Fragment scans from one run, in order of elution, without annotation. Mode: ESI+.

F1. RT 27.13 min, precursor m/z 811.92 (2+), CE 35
#MZ	relative abundance
308.27	2
438.95	2
440.19	2
611.57	2
665.78	4
666.61	11
679.82	9
680.51	57
681.46	8
682.58	2
691.89	2
722.82	13
723.70	5
728.16	5
729.17	2
736.78	100
737.51	53
788.57	30
789.36	4
793.30	4
794.21	11
802.27	9
994.39	2
995.44	4
996.59	2
1065.46	6
1066.48	7
1067.55	3
1164.51	9
1165.54	21
1166.58	7
1167.55	2
1221.54	3
1222.60	9
1223.65	4
1359.63	2

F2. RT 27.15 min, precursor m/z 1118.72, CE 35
#MZ	relative abundance
908.35	6
1060.74	42
1068.28	14
1101.00	100

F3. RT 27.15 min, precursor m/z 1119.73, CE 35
#MZ	relative abundance
524.22	13
610.90	24
794.41	7
854.36	19
935.74	25
957.50	13
962.47	29
965.97	62
1055.48	36
1071.15	26
1079.62	38
1091.41	24
1094.86	100

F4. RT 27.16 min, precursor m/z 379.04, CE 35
#MZ	relative abundance
309.98	31
310.99	100

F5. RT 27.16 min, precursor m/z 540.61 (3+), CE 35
#MZ	relative abundance
203.82	18
253.01	4
281.06	29
309.12	18
310.11	100
361.16	11
379.13	11
411.11	35
413.52	9
418.85	13
426.31	24
471.96	19
476.29	72
484.60	12
504.06	20
505.33	7
509.84	45
517.51	27
520.39	10
522.36	89
523.40	85
557.45	6
626.38	14
727.81	14

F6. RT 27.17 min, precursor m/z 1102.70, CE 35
#MZ	relative abundance
339.24	5
357.15	2
372.15	4
391.23	4
392.15	2
485.26	19
486.29	20
487.40	5
504.37	2
514.26	4
536.35	2
607.23	10
608.32	12
618.57	3
620.52	2
632.61	2
647.31	31
648.34	31
665.30	100
666.37	97
730.38	3
834.50	3
835.32	3
876.51	3
891.43	6
892.44	15
893.44	4
970.53	4
971.56	7
988.51	2
989.33	6
1043.51	10
1044.53	31
1074.47	3
1083.82	18
1084.68	45

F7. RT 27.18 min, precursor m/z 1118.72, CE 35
#MZ	relative abundance
400.17	24
502.46	24
575.32	47
575.99	14
691.82	74
780.92	20
855.30	22
956.59	100
972.74	34
1005.70	16
1091.65	18
1100.55	22

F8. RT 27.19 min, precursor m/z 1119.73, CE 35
#MZ	relative abundance
727.46	28
777.37	16
810.58	100
888.96	21
891.83	39
1059.19	12
1087.61	17

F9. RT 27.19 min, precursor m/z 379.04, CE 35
#MZ	relative abundance
310.08	39
310.96	100

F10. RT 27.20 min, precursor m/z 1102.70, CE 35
#MZ	relative abundance
339.18	10
340.22	2
372.22	5
391.28	4
485.24	24
486.22	21
487.17	4
504.33	3
505.30	3
514.33	3
598.26	2
607.18	12
608.43	7
632.23	4
633.33	3
647.31	36
648.44	29
665.22	100
666.33	82
746.54	4
779.47	3
834.51	5
874.71	2
875.60	3
891.43	7
892.34	15
893.36	5
970.52	3
971.51	10
988.54	3
989.36	4
1043.44	10
1044.43	18
1074.51	2
1083.53	16
1084.56	47

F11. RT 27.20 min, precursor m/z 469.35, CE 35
#MZ	relative abundance
135.25	18
172.31	25
186.32	23
188.96	24
213.10	8
231.23	7
243.01	6
263.19	8
279.27	8
282.45	19
301.42	55
307.51	17
308.39	16
320.77	22
347.87	42
352.06	19
357.19	10
374.58	17
381.32	72
382.36	7
393.40	19
394.27	9
396.29	70
408.54	11
409.85	25
411.75	37
413.14	75
413.80	11
422.17	25
423.64	83
427.23	61
434.60	48
439.51	23
442.10	8
451.10	100
452.31	23

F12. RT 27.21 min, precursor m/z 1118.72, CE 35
#MZ	relative abundance
487.34	15
649.81	27
768.49	8
827.22	21
938.42	100
1074.30	18
1082.05	11

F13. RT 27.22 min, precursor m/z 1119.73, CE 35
#MZ	relative abundance
470.45	73
485.10	59
673.31	66
754.83	100
772.21	74
1008.33	86
1091.61	44

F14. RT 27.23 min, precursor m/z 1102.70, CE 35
#MZ	relative abundance
339.24	8
357.27	3
391.24	5
485.32	31
486.28	18
487.16	3
504.18	4
536.29	4
598.44	3
599.51	2
607.34	8
608.25	7
632.32	5
633.40	3
647.31	33
648.34	22
665.30	100
666.27	65
745.31	3
746.44	4
833.73	2
873.45	3
874.56	3
891.61	5
892.43	15
893.42	6
970.53	6
971.48	7
988.82	3
989.64	4
1042.98	3
1043.59	9
1044.48	17
1074.62	3
1083.77	22
1084.61	36

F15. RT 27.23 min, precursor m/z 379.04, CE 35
#MZ	relative abundance
309.98	32
310.98	100

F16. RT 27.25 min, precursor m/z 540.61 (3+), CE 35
#MZ	relative abundance
187.32	4
216.26	4
221.27	20
227.14	17
327.44	15
342.40	10
377.86	63
381.23	16
393.17	10
406.48	9
440.10	30
443.43	36
447.29	31
463.19	5
482.78	64
491.15	8
496.38	18
497.23	21
499.48	9
512.20	49
522.09	100
523.02	14
524.11	13
525.67	12
665.79	15
679.33	28
736.35	29
737.15	20

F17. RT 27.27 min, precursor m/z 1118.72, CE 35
#MZ	relative abundance
700.30	88
1064.49	23
1087.42	100
1091.82	42
1100.81	100

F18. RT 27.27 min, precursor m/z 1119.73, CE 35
#MZ	relative abundance
813.06	95
1091.45	100

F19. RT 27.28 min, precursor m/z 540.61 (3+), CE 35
#MZ	relative abundance
227.29	14
273.40	16
279.63	28
286.37	27
393.02	37
428.65	42
433.07	34
453.05	7
454.74	18
464.09	58
493.88	27
496.36	10
497.96	55
522.46	19
523.33	43
736.43	100
1136.27	13

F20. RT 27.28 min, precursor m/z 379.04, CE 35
#MZ	relative abundance
310.00	33
311.05	100

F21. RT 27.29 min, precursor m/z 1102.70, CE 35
#MZ	relative abundance
339.18	6
340.17	2
357.40	2
372.08	3
391.32	3
485.34	24
486.30	16
487.29	4
504.25	6
514.26	3
536.05	4
598.36	4
607.24	8
608.42	7
619.48	3
632.20	2
647.22	31
648.33	17
665.29	100
666.25	56
730.36	3
745.33	5
778.25	3
875.12	5
891.28	5
892.32	9
893.42	4
970.46	4
971.48	5
988.22	2
989.62	4
1043.64	13
1044.58	12
1074.59	3
1083.53	22
1084.63	31

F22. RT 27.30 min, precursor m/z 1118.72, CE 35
#MZ	relative abundance
534.29	67
636.31	29
795.80	48
910.68	100
916.36	99

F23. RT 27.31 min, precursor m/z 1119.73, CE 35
#MZ	relative abundance
470.33	44
744.77	52
761.07	99
795.36	32
878.41	43
938.63	43
985.39	72
1047.65	41
1075.24	24
1091.73	74
1101.07	100

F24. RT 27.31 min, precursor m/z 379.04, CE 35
#MZ	relative abundance
309.97	32
310.93	100

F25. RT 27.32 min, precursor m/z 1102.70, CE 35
#MZ	relative abundance
339.27	5
357.32	3
372.18	3
391.13	5
485.27	22
486.25	21
504.44	5
514.46	4
536.18	2
598.37	2
599.39	3
607.28	9
608.32	7
620.33	2
632.32	4
647.26	31
648.30	22
665.22	100
666.26	56
745.35	3
834.51	4
874.47	3
876.34	4
891.78	8
892.48	11
893.43	5
970.68	6
971.57	6
988.50	5
989.49	3
1043.47	11
1044.54	14
1073.65	2
1074.57	5
1083.62	15
1084.62	39

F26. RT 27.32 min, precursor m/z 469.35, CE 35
#MZ	relative abundance
183.95	15
197.23	14
213.03	12
219.25	4
226.84	11
243.12	11
316.14	4
318.39	8
333.43	15
336.94	19
339.76	22
346.35	11
353.21	5
355.94	6
357.30	10
366.32	22
371.10	4
371.91	4
380.30	12
388.62	26
394.08	26
395.08	5
395.77	16
397.64	8
405.95	8
408.55	16
412.10	9
413.91	7
422.73	23
423.48	20
427.90	6
437.27	8
451.16	100
451.87	16
463.15	5
466.57	13

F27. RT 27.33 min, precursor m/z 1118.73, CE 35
#MZ	relative abundance
453.21	20
696.20	15
749.35	14
802.56	100
868.42	41
972.86	22
980.16	50
1075.13	46
1092.45	52

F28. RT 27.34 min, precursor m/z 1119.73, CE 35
#MZ	relative abundance
668.44	67
764.32	29
799.64	14
931.78	35
987.00	20
1105.80	100

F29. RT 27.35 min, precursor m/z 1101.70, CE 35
#MZ	relative abundance
339.05	5
357.19	2
372.31	1
391.24	3
422.31	1
485.29	16
486.19	6
504.27	5
514.28	3
579.31	1
598.41	3
607.38	6
632.43	1
637.40	1
646.71	2
647.39	26
665.25	100
712.51	1
745.40	3
834.46	1
859.26	1
873.40	2
874.32	1
891.47	5
892.62	4
922.76	2
940.44	1
970.46	6
988.41	2
1043.44	16
1073.44	2
1083.54	27

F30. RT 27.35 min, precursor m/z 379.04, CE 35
#MZ	relative abundance
310.01	33
310.97	100

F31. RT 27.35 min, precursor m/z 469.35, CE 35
#MZ	relative abundance
185.39	12
211.38	8
239.58	4
247.31	7
258.78	23
275.26	24
291.29	8
292.99	21
301.34	13
305.41	43
306.54	18
311.32	10
332.26	33
336.19	12
354.89	9
357.07	6
364.86	12
371.20	28
383.95	17
395.31	20
410.68	7
423.08	9
423.79	6
426.20	19
427.31	26
427.93	12
428.56	5
439.32	15
450.97	100
452.10	70
453.23	12
454.42	38
468.97	24

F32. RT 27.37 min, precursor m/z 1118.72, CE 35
#MZ	relative abundance
499.22	16
666.16	11
927.17	100
956.35	25
997.96	63
1062.29	57
1083.23	42
1102.17	24
1110.12	14

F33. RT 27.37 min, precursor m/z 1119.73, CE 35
#MZ	relative abundance
485.41	28
739.80	100
907.34	39
1061.70	88
1072.81	53
1094.17	95
1101.41	45
1102.10	70

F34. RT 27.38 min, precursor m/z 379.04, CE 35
#MZ	relative abundance
310.06	43
310.98	100

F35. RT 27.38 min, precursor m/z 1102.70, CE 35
#MZ	relative abundance
339.16	10
340.21	4
357.34	4
372.23	3
391.26	4
485.32	25
486.33	14
487.35	3
504.30	6
536.21	2
607.30	10
608.34	6
619.51	3
647.27	30
648.34	23
665.28	100
666.29	66
745.44	3
746.39	3
778.87	2
857.36	2
874.52	3
875.45	5
876.40	2
891.42	6
892.43	10
893.37	9
970.42	4
971.46	10
988.53	5
989.41	3
1043.60	10
1044.44	21
1074.61	7
1083.82	15
1084.59	36

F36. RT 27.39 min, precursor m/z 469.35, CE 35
#MZ	relative abundance
161.08	7
172.13	9
190.02	8
192.89	13
195.19	22
216.05	8
227.22	48
237.06	8
259.42	7
262.95	28
301.46	22
315.07	19
319.17	20
332.35	11
335.42	13
337.02	24
338.99	23
340.42	15
341.18	14
373.19	10
387.72	31
389.89	8
396.18	18
405.29	20
407.16	12
411.12	38
413.09	9
416.24	10
420.43	30
422.61	7
433.36	10
451.01	100
451.79	29
452.40	4

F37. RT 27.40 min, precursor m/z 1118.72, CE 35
#MZ	relative abundance
381.28	59
589.35	68
667.45	25
910.26	100
1066.76	12
1086.27	76

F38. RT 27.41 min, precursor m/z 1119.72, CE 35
#MZ	relative abundance
487.16	17
584.41	22
592.32	57
615.82	70
766.49	46
811.09	43
828.00	55
943.28	100
944.32	11
957.55	76

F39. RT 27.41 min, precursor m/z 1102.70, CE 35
#MZ	relative abundance
339.15	9
357.10	3
372.16	4
391.33	3
485.33	22
486.31	18
487.26	3
504.24	6
514.26	2
536.29	4
598.23	4
599.37	2
607.39	8
608.26	6
632.31	5
647.21	39
648.33	18
665.21	100
666.24	71
745.37	4
746.44	4
834.23	3
859.34	3
874.64	4
875.61	2
891.50	7
892.40	11
893.33	4
970.44	3
971.39	8
989.47	5
1043.47	14
1044.45	16
1073.46	2
1083.58	20
1084.58	37

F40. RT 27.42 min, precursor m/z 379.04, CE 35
#MZ	relative abundance
309.98	32
310.98	100

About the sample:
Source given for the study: Brassica oleracea var. capitata
MS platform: LTQ-FT (Thermo Fisher Scientific)
Sample: treatment: 6t compost; tissue: leaf; organism: Brassica oleracea var. capitata; cultivar: YR Seisyun
Dataset: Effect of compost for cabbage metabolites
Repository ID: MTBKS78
